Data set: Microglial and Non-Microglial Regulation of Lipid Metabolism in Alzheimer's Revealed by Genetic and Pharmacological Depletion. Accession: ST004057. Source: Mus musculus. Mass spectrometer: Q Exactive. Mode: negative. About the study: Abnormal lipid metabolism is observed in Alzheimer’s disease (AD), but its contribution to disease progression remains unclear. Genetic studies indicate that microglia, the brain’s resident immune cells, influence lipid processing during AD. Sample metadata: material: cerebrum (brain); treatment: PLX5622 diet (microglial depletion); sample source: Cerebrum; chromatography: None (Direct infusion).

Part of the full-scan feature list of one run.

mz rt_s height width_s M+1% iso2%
713.492 3 1.6e5 5 - -
879.604 4 2.9e5 5 - -
908.639 4 1.0e5 4 - -
728.511 4 9.9e4 5 - -
892.642 4 9.0e4 4 - -
780.528 4 8.9e4 5 - -
796.484 4 7.3e4 3 - -
843.592 4 7.2e4 5 - -
870.620 4 6.1e4 3 49 -
850.569 4 6.1e4 4 57 -
838.539 4 6.0e4 3 - -
678.462 4 5.6e4 7 - -
845.608 4 5.3e4 5 - -
722.467 4 5.0e4 3 - -
758.468 4 4.2e4 11 - -
948.479 4 4.0e4 7 56 -
812.542 5 1.5e5 5 - -
712.986 5 4.7e4 5 - -
700.482 5 4.0e4 3 - -
759.463 7 5.1e4 6 - -
913.528 8 4.2e4 9 - -
812.540 9 1.9e5 8 - -
678.462 9 7.4e4 4 - -
678.402 9 7.1e4 6 - -
834.579 9 5.4e4 5 - -
796.985 9 6.9e4 3 - -
880.504 9 4.7e4 10 - -
740.382 12 4.2e4 8 - -
659.548 12 6.4e4 21 - -
730.545 12 4.1e4 13 - -
748.483 13 2.3e5 5 - -
814.594 13 8.7e4 13 - -
838.539 13 7.6e4 7 - -
885.501 13 6.1e4 6 - -
856.604 13 3.9e4 10 - -
694.356 13 4.7e4 15 - -
776.507 14 4.1e4 4 - -
727.373 14 3.0e5 27 - -
822.524 14 1.2e5 12 - -
695.462 14 8.3e4 13 - -
722.450 14 6.5e4 13 - -
609.286 14 5.7e4 14 - -
714.370 14 5.3e4 13 - -
638.294 14 4.5e4 23 - -
675.484 15 5.8e4 11 - -
609.947 15 4.8e4 4 - -
917.485 15 4.7e4 8 - -
683.304 15 4.6e4 17 - -
752.005 16 1.1e5 6 - -
893.534 16 1.0e5 16 - -
796.985 16 9.9e4 10 - -
835.487 16 9.1e4 12 - -
786.391 16 8.6e4 24 - -
823.529 16 8.3e4 11 - -
711.435 16 7.8e4 18 - -
703.516 16 7.8e4 9 - -
747.495 16 6.5e4 13 - -
817.500 16 5.6e4 6 - -
654.288 16 5.5e4 7 - -
872.535 16 5.4e4 4 - -
779.575 16 5.2e4 6 - -
908.534 16 4.8e4 11 - -
681.471 16 4.2e4 9 - -
690.387 17 4.8e4 7 - -
597.472 17 4.2e4 5 - -
834.526 18 3.1e7 13 52 17
678.432 18 2.1e7 22 38 9
885.546 18 1.3e7 12 53 15
788.541 18 7.8e6 13 46 9
888.620 18 4.2e6 12 54 24
778.511 18 4.1e6 13 47 9
693.468 18 3.1e6 19 41 8
857.515 18 2.5e6 13 47 15
786.526 18 2.4e6 13 40 -
883.531 18 2.2e6 13 47 -
810.526 18 2.1e6 13 47 13
838.556 18 2.0e6 13 51 15
848.541 18 1.8e6 13 49 16
744.479 18 1.8e6 16 42 8
591.400 18 1.2e6 19 - -
747.515 18 1.1e6 13 35 7
824.542 18 1.0e6 13 49 12
832.547 18 8.9e5 13 53 16
760.510 18 8.7e5 13 36 23
878.600 18 7.9e5 8 44 11
673.479 18 7.8e5 13 43 -
832.511 18 7.6e5 13 56 -
906.631 18 7.5e5 8 67 14
904.615 18 6.8e5 13 56 -
882.526 18 6.4e5 13 - -
865.499 18 5.4e5 12 40 -
820.510 18 5.2e5 19 51 -
804.515 18 5.1e5 19 49 -
808.547 18 5.1e5 13 52 -
909.546 18 4.9e5 13 48 17
784.547 18 4.1e5 21 47 -
973.780 18 3.3e5 13 64 30
786.563 18 3.0e5 19 47 -
758.531 18 2.9e5 13 35 13
775.545 18 2.8e5 12 32 -
769.500 18 2.6e5 18 55 -
723.494 18 2.6e5 14 38 -
860.589 18 2.6e5 13 - -
767.540 18 2.4e5 8 23 -
836.574 18 2.3e5 13 48 -
663.422 18 2.2e5 19 32 -
842.588 18 2.1e5 8 63 -
800.541 18 2.0e5 19 50 -
852.572 18 1.9e5 12 47 -
673.392 18 1.9e5 27 - -
876.621 18 1.9e5 6 41 -
892.531 18 1.8e5 14 - -
821.543 18 1.7e5 4 40 -
874.605 18 1.6e5 3 - -
861.546 18 1.6e5 8 - -
759.477 18 1.6e5 6 84 -
831.535 18 1.5e5 8 - -
796.509 18 1.5e5 7 42 -
827.455 18 1.5e5 13 - -
794.544 18 1.4e5 19 - -
772.526 18 1.4e5 8 - -
710.970 18 1.2e5 4 76 -
876.585 18 1.2e5 15 56 -
688.480 18 1.1e5 11 - -
913.578 18 1.1e5 6 59 -
624.278 18 1.0e5 8 41 -
941.802 18 1.0e5 14 - -
593.407 18 1.0e5 4 - -
901.542 18 9.7e4 5 - -
664.346 18 9.5e4 13 37 38
818.532 18 9.3e4 13 61 -
600.510 18 9.2e4 13 - -
758.495 18 9.0e4 13 - -
586.495 18 8.6e4 11 - -
746.970 18 8.6e4 9 - -
795.513 18 8.2e4 6 - -
845.608 18 7.9e4 10 - -
718.464 18 7.8e4 24 - -
596.469 18 7.7e4 11 - -
710.372 18 7.7e4 18 - -
573.328 18 7.4e4 13 - -
739.379 18 7.4e4 10 - -
907.531 18 7.4e4 13 - -
783.476 18 6.9e4 10 103 -
957.786 18 6.5e4 19 - -
581.273 18 6.4e4 5 - -
713.547 18 6.0e4 9 - -
699.476 18 5.6e4 5 81 -
657.484 18 5.4e4 12 - -
756.588 18 5.3e4 16 - -
618.376 18 5.1e4 8 - -
889.578 18 4.7e4 15 - -
758.386 18 4.7e4 6 - -
772.395 18 4.6e4 10 - -
696.335 18 4.5e4 11 - -
617.355 18 4.5e4 14 - -
742.384 18 4.5e4 4 - -
771.429 18 4.3e4 8 - -
801.402 18 4.1e4 9 - -
701.510 19 6.6e5 12 40 -
863.562 19 5.6e5 8 46 13
881.515 19 4.2e5 8 - -
878.495 19 4.2e5 16 61 18
724.483 19 4.1e5 6 83 -
862.605 19 3.4e5 8 55 14
797.531 19 3.2e5 14 53 -
814.558 19 2.8e5 12 - -
802.557 19 2.6e5 13 50 -
808.511 19 2.5e5 19 72 -
773.530 19 1.8e5 14 79 45
807.547 19 1.2e5 8 - -
855.498 19 1.2e5 7 - -
782.495 19 1.1e5 3 37 -
902.636 19 9.7e4 5 - -
736.438 19 9.5e4 10 - -
781.531 19 8.6e4 8 - -
813.581 19 8.5e4 6 - -
758.468 19 8.4e4 5 - -
685.515 19 8.2e4 10 51 -
729.541 19 7.5e4 13 - -
871.532 19 7.5e4 6 - -
794.567 19 6.4e4 18 - -
727.526 19 5.8e4 7 - -
866.589 19 5.7e4 6 - -
872.635 19 5.1e4 4 - -
714.469 19 4.8e4 4 - -
869.551 19 4.7e4 14 - -
856.605 19 4.6e4 4 - -
770.970 19 4.5e4 7 - -
916.652 19 4.5e4 12 - -
721.479 19 4.4e4 3 - -
825.452 19 4.2e4 10 - -
619.413 19 2.1e6 6 74 -
761.490 19 5.7e5 5 88 -
816.573 19 5.3e5 12 60 13
749.993 19 5.2e5 5 98 -
736.483 19 4.9e5 5 68 -
760.484 19 3.5e5 9 - -
886.603 19 3.3e5 12 49 -
727.507 19 3.2e5 6 92 -
